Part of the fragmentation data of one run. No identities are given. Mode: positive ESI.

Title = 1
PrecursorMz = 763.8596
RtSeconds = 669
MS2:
87.046 15.5
117.093 7.4
158.966 6.2
200.126 6.2
203.132 12.4
216.927 6.5
218.926 4.8
226.955 28.2
229.147 5.3
258.170 7.8
261.173 7.3
352.901 4.6
417.253 4.9
420.893 5.9
496.337 5.6
744.856 4.6
745.189 6.5
763.857 100.0
END

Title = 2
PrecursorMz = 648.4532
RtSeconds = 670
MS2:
87.046 3.3
117.093 4.8
158.969 3.7
175.136 4.6
226.955 5.2
351.233 2.8
389.259 5.3
409.275 4.0
438.298 8.2
447.298 5.7
467.321 3.6
505.347 4.9
525.359 3.4
563.386 3.0
621.430 4.1
646.442 9.2
646.936 5.0
648.452 100.0
END

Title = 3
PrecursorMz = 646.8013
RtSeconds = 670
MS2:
117.093 83.2
158.966 71.7
226.955 55.6
371.245 46.7
380.257 47.5
389.260 70.9
409.274 79.1
429.290 40.3
438.294 93.9
447.301 100.0
467.314 48.7
496.340 50.2
496.839 44.7
505.341 98.2
525.361 50.0
563.385 67.6
621.426 80.4
622.444 40.6
END

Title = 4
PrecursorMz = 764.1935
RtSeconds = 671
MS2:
87.045 24.1
117.091 6.5
145.089 6.2
158.969 8.1
175.136 9.7
203.130 12.0
216.928 17.0
226.957 41.9
389.257 6.4
438.292 7.1
467.319 6.2
475.296 6.5
744.858 9.8
745.189 8.3
745.521 8.3
748.185 6.5
762.522 14.4
764.197 100.0
END

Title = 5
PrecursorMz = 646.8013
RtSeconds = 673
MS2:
87.046 36.0
117.092 52.1
175.137 40.6
186.126 31.7
226.955 41.3
380.253 46.3
389.255 53.8
409.273 65.7
438.295 51.5
447.298 100.0
467.319 32.1
496.337 35.0
505.344 93.4
525.865 32.1
554.387 31.5
563.386 72.6
564.393 32.4
621.424 85.7
END

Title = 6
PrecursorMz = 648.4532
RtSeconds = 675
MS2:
87.044 2.7
117.093 3.4
175.135 2.7
226.956 3.3
313.204 3.4
380.254 2.7
389.256 5.5
409.276 4.6
409.776 3.8
438.295 4.7
447.302 6.1
467.319 5.5
496.335 2.6
505.342 4.3
563.383 3.7
621.425 4.4
646.436 3.5
648.452 100.0
END

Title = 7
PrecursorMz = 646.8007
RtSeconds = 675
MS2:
117.093 95.4
186.126 51.6
233.177 31.6
371.243 40.2
380.251 70.3
389.255 71.3
409.273 49.3
409.776 33.1
438.293 65.7
438.797 41.3
447.299 94.9
448.303 31.1
467.317 67.8
496.344 40.8
505.341 100.0
563.386 81.8
564.388 32.8
621.424 61.7
END

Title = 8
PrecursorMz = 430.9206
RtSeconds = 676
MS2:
90.978 87.7
158.935 6.1
158.967 100.0
162.052 3.9
226.956 62.0
428.312 17.1
429.292 28.1
END

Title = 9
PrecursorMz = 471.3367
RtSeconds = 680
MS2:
90.978 7.9
200.951 6.7
469.328 5.2
471.334 100.0
END

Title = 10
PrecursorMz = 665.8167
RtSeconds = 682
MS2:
87.046 29.5
90.978 19.9
117.093 13.4
158.966 72.3
226.955 100.0
389.263 12.3
409.270 14.7
447.298 17.4
496.838 14.3
646.428 11.3
648.112 26.3
651.433 11.3
662.427 11.1
663.447 16.2
END

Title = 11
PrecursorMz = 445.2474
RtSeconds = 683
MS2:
90.978 13.5
106.952 5.5
107.968 8.4
158.968 22.4
226.953 8.0
399.239 29.0
400.243 9.6
443.338 27.6
445.246 100.0
END

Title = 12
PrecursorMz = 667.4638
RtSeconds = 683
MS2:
87.046 18.9
90.978 4.7
158.969 17.3
203.132 4.5
226.955 38.2
380.251 8.0
409.279 4.1
438.297 6.3
447.299 6.0
467.314 6.3
496.339 6.2
505.339 4.3
563.379 5.9
621.431 6.7
647.762 5.3
648.120 16.7
648.448 9.6
667.463 100.0
END

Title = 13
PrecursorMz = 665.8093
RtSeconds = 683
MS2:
87.045 27.7
117.093 16.8
158.966 42.6
175.139 14.0
203.130 13.1
226.956 100.0
233.180 12.1
311.298 10.2
380.251 14.9
389.255 14.5
429.291 10.6
438.294 12.1
447.298 11.6
467.315 10.2
505.342 13.1
563.383 10.2
621.420 10.1
663.466 12.5
END

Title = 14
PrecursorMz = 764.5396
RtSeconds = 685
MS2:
87.046 9.5
117.094 6.4
175.134 6.3
226.956 15.4
389.257 6.8
438.295 9.0
447.300 6.2
467.318 10.7
467.820 7.0
496.334 6.7
496.840 9.4
505.340 7.1
525.359 8.2
583.399 6.7
621.427 6.1
762.520 6.4
763.026 8.7
764.535 100.0
END

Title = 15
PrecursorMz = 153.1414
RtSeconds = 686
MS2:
96.083 10.3
98.086 3.0
111.091 4.2
125.109 12.2
153.141 100.0
END

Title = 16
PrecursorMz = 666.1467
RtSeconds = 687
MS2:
87.046 89.0
117.093 35.7
158.967 61.3
175.136 22.4
186.127 18.9
203.133 21.1
226.955 100.0
313.203 22.8
380.249 34.9
389.253 37.3
409.269 33.7
438.295 25.4
447.296 26.0
467.318 34.7
496.338 19.2
505.343 50.1
563.385 40.3
621.424 44.2
END

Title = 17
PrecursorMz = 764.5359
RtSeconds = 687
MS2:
117.092 5.1
226.954 11.0
380.248 8.4
389.255 6.1
409.270 7.1
438.294 6.5
438.800 6.8
447.299 5.8
467.316 8.4
467.816 5.0
496.339 11.7
496.843 5.2
525.356 4.8
621.426 4.9
737.512 8.4
762.521 6.2
763.021 7.4
764.538 100.0
END

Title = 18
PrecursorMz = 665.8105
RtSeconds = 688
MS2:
87.046 57.1
117.093 23.0
158.967 42.5
175.134 25.5
226.954 100.0
380.251 21.3
380.757 23.0
389.257 37.3
409.274 31.0
409.769 24.2
438.294 55.0
447.297 51.8
467.315 50.2
467.818 25.5
496.333 31.6
505.341 49.5
563.381 34.8
621.420 27.2
END

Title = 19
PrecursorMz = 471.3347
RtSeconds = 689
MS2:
132.991 4.3
471.335 100.0
END

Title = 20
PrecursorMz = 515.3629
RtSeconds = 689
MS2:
90.978 10.4
107.967 5.7
158.967 20.6
175.040 6.5
176.069 4.0
226.956 12.7
243.945 6.2
469.302 4.5
515.360 100.0
END

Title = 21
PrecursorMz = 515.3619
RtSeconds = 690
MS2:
90.976 9.0
107.970 12.1
158.967 12.6
175.036 10.2
226.953 11.1
515.361 100.0
END

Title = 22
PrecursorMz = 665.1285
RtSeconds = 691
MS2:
87.046 44.0
117.093 69.9
158.968 43.4
175.136 75.0
226.954 55.7
233.178 49.0
371.243 43.2
380.253 63.2
389.258 66.7
409.275 85.5
438.294 63.6
438.794 42.4
447.298 100.0
467.314 72.4
496.339 77.5
505.341 96.9
563.384 86.6
621.424 69.4
END

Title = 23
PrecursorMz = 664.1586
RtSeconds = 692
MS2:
87.046 43.8
117.094 63.9
158.968 36.0
226.957 89.8
351.228 34.9
371.245 29.3
380.251 54.4
389.257 60.9
409.274 52.4
438.300 48.5
447.300 100.0
467.318 62.4
496.340 30.5
505.342 46.7
525.356 31.7
554.376 28.6
563.384 50.5
621.424 52.3
END

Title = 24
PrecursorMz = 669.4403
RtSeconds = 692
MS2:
226.955 4.4
666.781 18.0
667.116 20.8
667.463 95.7
667.799 100.0
669.441 7.1
END

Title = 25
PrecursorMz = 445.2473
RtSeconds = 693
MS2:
90.978 12.6
158.969 13.6
175.035 8.0
226.953 11.1
341.201 7.0
399.237 23.7
443.306 12.9
443.339 29.4
445.246 100.0
END

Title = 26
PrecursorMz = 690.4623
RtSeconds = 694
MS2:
158.965 8.0
216.925 18.4
226.956 41.9
352.901 8.0
666.787 7.8
667.363 4.3
667.465 100.0
667.801 92.3
668.131 63.8
668.469 22.1
668.796 9.2
669.136 6.0
686.810 5.7
687.146 8.5
687.453 14.3
687.811 7.5
688.465 5.3
690.465 9.6
END

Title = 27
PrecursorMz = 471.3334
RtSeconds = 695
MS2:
135.006 5.6
469.321 4.6
471.335 100.0
END

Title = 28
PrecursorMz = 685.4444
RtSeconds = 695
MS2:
90.977 5.0
158.968 5.4
216.916 2.9
226.956 5.0
665.458 3.8
666.773 4.7
667.467 18.5
667.800 18.1
668.136 9.4
671.122 3.4
682.471 4.6
683.459 5.5
685.446 100.0
END

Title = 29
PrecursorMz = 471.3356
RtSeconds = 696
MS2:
469.398 4.5
471.333 100.0
END

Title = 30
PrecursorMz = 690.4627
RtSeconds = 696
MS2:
90.975 5.4
158.967 10.7
216.924 14.3
226.954 24.9
352.900 10.1
666.780 7.9
667.112 4.1
667.461 88.1
667.799 100.0
668.130 49.6
668.467 28.3
668.806 4.9
686.450 4.7
686.803 14.5
687.141 19.3
687.472 23.9
687.813 8.3
690.455 11.3
END

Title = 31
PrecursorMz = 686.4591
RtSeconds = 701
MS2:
87.046 14.6
203.130 5.9
216.925 4.4
226.950 5.6
261.173 6.5
447.296 3.8
467.307 3.3
533.335 3.8
621.423 3.3
667.110 3.7
667.461 20.0
667.798 23.6
668.129 11.2
670.808 3.5
671.472 3.5
683.453 6.0
683.959 3.5
686.462 100.0
END

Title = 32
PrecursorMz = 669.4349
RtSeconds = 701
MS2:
226.954 5.1
505.339 3.3
666.781 6.5
667.116 4.8
667.462 93.8
667.797 100.0
669.438 9.0
END

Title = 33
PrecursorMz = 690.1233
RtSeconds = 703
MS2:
158.965 4.3
216.925 4.0
226.955 10.5
667.458 14.9
667.797 14.4
668.128 11.4
668.464 3.7
671.124 4.7
686.123 6.9
686.464 45.3
686.800 91.4
687.139 100.0
687.476 48.4
687.811 31.6
688.143 11.2
688.474 3.8
END

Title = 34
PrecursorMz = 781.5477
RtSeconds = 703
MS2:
87.045 100.0
145.087 15.0
158.966 15.5
175.136 14.3
200.122 23.5
203.131 22.5
216.927 17.5
226.956 38.9
229.149 15.1
258.168 15.5
261.180 24.7
423.275 17.5
591.379 13.5
764.197 17.9
764.533 22.7
778.519 14.7
779.511 37.0
779.868 14.8
END

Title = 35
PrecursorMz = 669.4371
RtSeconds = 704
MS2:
158.966 5.1
226.955 11.9
389.256 3.1
438.291 3.7
467.313 3.7
666.785 8.9
667.107 8.4
667.461 84.5
667.724 3.6
667.797 100.0
669.438 22.3
END

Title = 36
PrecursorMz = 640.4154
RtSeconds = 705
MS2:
216.919 7.7
226.960 6.8
283.269 6.6
298.980 6.8
617.407 5.6
617.918 6.5
640.414 100.0
END

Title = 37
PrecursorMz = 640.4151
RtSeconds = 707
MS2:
87.048 8.6
158.967 16.6
216.925 5.5
226.958 13.4
230.988 8.0
298.975 5.7
617.401 5.5
617.919 7.0
637.421 5.7
640.415 100.0
END

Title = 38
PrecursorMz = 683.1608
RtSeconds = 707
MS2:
87.046 100.0
117.092 56.9
175.137 54.9
186.125 35.5
203.130 43.8
226.956 64.1
371.237 38.0
380.249 57.6
389.251 86.0
417.254 34.3
447.296 71.2
467.312 64.0
496.335 34.6
505.340 57.8
525.356 47.3
563.387 68.4
621.432 59.9
679.464 59.7
END

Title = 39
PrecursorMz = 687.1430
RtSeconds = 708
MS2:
87.046 5.8
117.092 3.1
186.126 3.0
351.228 2.7
380.250 4.8
389.255 3.6
409.273 5.0
409.775 3.0
438.293 5.8
447.296 5.2
467.313 5.9
496.335 3.7
505.341 3.6
525.357 2.6
563.377 3.6
621.422 3.2
679.460 5.9
687.142 100.0
END

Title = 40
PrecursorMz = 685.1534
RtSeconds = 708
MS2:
87.045 63.1
117.090 55.7
175.135 74.3
233.177 64.1
380.249 81.7
389.255 87.9
409.272 79.6
409.775 50.1
438.289 95.7
438.793 49.3
447.296 94.0
467.313 100.0
467.813 46.0
505.337 60.6
563.379 57.5
621.420 51.7
679.467 82.2
683.447 48.5
END

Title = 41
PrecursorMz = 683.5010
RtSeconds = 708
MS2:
87.045 46.9
117.093 60.4
175.135 76.2
186.126 51.1
226.955 58.3
380.248 45.5
389.255 69.9
409.275 54.2
438.292 68.5
447.301 88.8
467.314 100.0
496.337 75.1
505.340 83.2
554.374 42.6
563.374 68.0
583.398 45.1
621.427 80.9
679.465 74.3
END

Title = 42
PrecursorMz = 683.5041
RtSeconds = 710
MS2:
87.045 66.3
117.092 64.7
175.134 48.2
313.204 49.4
331.212 53.6
380.252 64.7
389.254 73.7
409.271 100.0
438.293 79.7
447.297 81.2
467.312 89.3
467.815 57.4
496.335 54.3
496.837 52.1
505.340 85.9
563.381 63.9
621.421 84.7
679.463 94.1
END

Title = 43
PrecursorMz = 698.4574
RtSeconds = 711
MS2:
87.045 8.4
90.976 5.3
158.966 47.7
226.955 100.0
362.926 6.6
559.522 6.5
695.472 10.1
695.811 12.6
696.141 25.3
696.481 12.0
696.807 5.7
698.458 84.9
END

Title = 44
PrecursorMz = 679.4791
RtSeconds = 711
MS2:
117.091 10.5
158.967 5.7
175.135 10.2
226.955 9.7
233.175 7.6
380.251 9.6
389.252 9.6
438.301 9.8
447.289 8.2
467.312 7.1
496.340 5.8
505.336 6.5
563.381 11.4
621.419 10.8
631.403 6.8
675.954 7.8
676.456 9.3
677.416 100.0
END

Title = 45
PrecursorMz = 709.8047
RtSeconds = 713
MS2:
158.965 3.7
216.924 5.4
226.954 11.5
686.124 6.4
686.455 7.3
686.809 79.3
687.144 100.0
687.392 3.7
687.476 52.8
687.809 29.9
688.146 9.2
688.490 3.9
690.819 4.5
706.142 20.9
706.478 17.8
706.810 6.4
707.494 5.5
709.805 8.3
END

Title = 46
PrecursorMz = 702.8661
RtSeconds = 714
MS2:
87.045 6.1
90.976 5.9
117.092 3.4
158.967 26.8
203.131 4.9
226.954 100.0
294.945 6.3
362.930 13.5
363.924 3.5
430.917 6.5
690.474 4.1
699.459 10.9
699.966 6.5
END

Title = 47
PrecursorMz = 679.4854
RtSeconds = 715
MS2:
117.092 9.1
175.135 13.0
200.950 11.0
226.953 10.9
351.225 9.5
380.243 8.8
380.753 8.0
389.253 8.2
409.265 11.7
438.288 12.6
447.293 14.6
496.332 9.8
563.386 13.7
621.427 10.2
632.423 8.5
675.954 7.9
676.449 12.1
677.414 100.0
END

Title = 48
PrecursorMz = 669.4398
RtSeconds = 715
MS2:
87.044 18.1
90.977 10.3
158.966 19.3
226.953 42.7
646.952 5.8
666.769 19.7
667.107 23.1
667.452 38.4
667.786 35.5
669.436 100.0
END

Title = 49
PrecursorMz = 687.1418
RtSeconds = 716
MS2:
117.093 2.5
175.134 2.1
186.126 2.1
351.230 2.2
380.247 3.3
389.254 3.2
409.270 4.5
438.292 5.4
447.295 4.3
467.311 4.4
467.815 2.4
496.335 4.8
505.338 3.1
525.355 3.1
563.384 3.0
621.422 3.7
679.464 4.2
687.142 100.0
END

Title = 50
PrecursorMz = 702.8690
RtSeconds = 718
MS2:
87.045 12.8
90.976 5.6
117.093 3.9
158.966 19.4
175.136 4.3
200.124 6.3
203.128 6.0
226.954 100.0
227.957 3.5
294.941 9.3
319.213 4.0
362.927 14.9
417.251 4.9
430.910 3.7
690.132 3.2
698.958 4.7
699.458 14.0
699.959 5.1
END

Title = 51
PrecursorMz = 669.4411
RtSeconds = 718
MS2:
87.044 18.2
90.977 12.2
158.965 32.6
226.954 64.2
646.427 14.4
666.773 26.6
667.110 30.1
667.449 14.3
667.791 19.8
669.434 100.0
END

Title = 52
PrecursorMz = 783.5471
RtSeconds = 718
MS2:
87.045 18.0
117.092 10.4
158.964 14.0
175.132 7.4
200.125 12.9
203.129 7.1
226.955 32.1
261.172 7.0
294.944 7.9
389.252 7.1
429.290 7.4
438.293 13.8
447.294 7.3
467.308 8.9
525.356 7.7
554.376 11.2
737.499 8.2
783.541 100.0
END

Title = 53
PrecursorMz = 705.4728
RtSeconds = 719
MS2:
87.046 21.8
90.977 4.8
158.967 15.0
200.123 7.2
203.129 4.7
226.954 82.9
227.954 4.0
233.177 5.1
261.173 4.4
294.946 4.4
362.927 6.9
475.313 3.7
686.806 23.0
687.142 25.8
687.477 14.3
690.137 3.7
690.474 4.4
705.472 100.0
END

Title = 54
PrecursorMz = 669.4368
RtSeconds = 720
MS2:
87.045 15.3
90.978 12.3
158.966 28.6
226.954 53.3
243.943 5.5
646.933 7.0
666.781 20.6
667.117 20.4
667.408 8.5
667.454 16.9
667.768 9.2
669.435 100.0
END

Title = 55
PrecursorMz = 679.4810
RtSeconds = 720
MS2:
175.134 10.3
186.128 6.0
200.958 7.1
226.954 12.8
233.179 6.7
273.188 7.0
380.251 7.2
389.248 7.9
409.269 8.3
438.294 9.4
447.292 12.5
467.316 7.1
505.337 7.0
563.380 7.1
621.425 11.2
675.951 12.0
676.453 10.6
677.412 100.0
END

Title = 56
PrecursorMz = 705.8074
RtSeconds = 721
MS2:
87.045 13.2
90.977 5.6
158.965 13.1
203.130 5.5
226.953 66.1
229.149 2.9
261.171 3.8
294.941 4.3
362.931 7.2
394.246 3.4
417.251 5.1
669.438 3.1
686.807 21.0
687.141 16.6
687.478 8.7
687.810 4.9
690.474 3.9
705.806 100.0
END

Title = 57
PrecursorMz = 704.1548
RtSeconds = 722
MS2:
87.044 18.7
90.977 9.0
157.124 3.6
158.966 17.9
175.136 3.2
186.126 3.6
203.131 6.6
226.954 100.0
227.959 5.7
258.165 3.2
261.174 3.6
287.186 3.2
294.943 6.0
362.931 6.6
686.807 8.0
687.149 8.0
690.131 3.2
690.465 3.2
END

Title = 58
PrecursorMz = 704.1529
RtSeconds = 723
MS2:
87.045 24.4
90.977 5.1
117.092 4.3
145.086 4.3
158.966 22.5
203.128 7.0
226.953 100.0
261.172 5.4
294.943 7.1
362.931 13.2
417.251 4.1
423.266 4.5
430.917 5.6
447.294 4.0
510.334 3.9
687.133 4.1
690.129 4.3
690.474 4.5
END

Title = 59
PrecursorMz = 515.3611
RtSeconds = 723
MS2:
90.979 14.8
107.967 7.5
158.966 22.1
175.035 4.8
176.070 5.7
226.954 16.2
469.317 6.3
513.357 6.7
515.357 100.0
END

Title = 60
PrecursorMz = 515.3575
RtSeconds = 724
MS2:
90.978 10.4
107.966 7.0
158.966 22.5
175.039 10.1
175.960 5.0
176.065 7.1
226.953 11.7
242.927 5.0
262.868 4.4
515.358 100.0
END

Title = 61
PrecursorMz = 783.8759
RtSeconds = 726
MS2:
87.045 9.0
99.081 8.3
157.105 4.4
215.149 5.3
226.954 18.1
233.175 4.6
380.249 6.3
409.266 12.4
438.294 4.8
447.294 5.6
496.336 7.3
525.351 6.5
525.853 5.6
554.380 5.6
554.884 4.7
621.427 4.7
737.500 5.6
783.880 100.0
END

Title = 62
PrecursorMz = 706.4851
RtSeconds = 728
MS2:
87.044 11.5
117.093 5.5
158.964 9.0
175.136 4.0
203.129 4.2
226.952 36.7
380.255 5.1
409.274 7.8
438.290 6.7
467.311 6.6
563.379 4.4
679.457 5.4
686.803 5.5
687.142 8.3
687.479 4.1
704.476 7.6
704.974 8.0
706.485 100.0
END

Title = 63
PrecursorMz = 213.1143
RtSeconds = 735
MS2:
146.083 3.6
173.094 11.3
198.092 5.0
213.115 100.0
END

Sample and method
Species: Mus musculus
Acquired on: maXis
Study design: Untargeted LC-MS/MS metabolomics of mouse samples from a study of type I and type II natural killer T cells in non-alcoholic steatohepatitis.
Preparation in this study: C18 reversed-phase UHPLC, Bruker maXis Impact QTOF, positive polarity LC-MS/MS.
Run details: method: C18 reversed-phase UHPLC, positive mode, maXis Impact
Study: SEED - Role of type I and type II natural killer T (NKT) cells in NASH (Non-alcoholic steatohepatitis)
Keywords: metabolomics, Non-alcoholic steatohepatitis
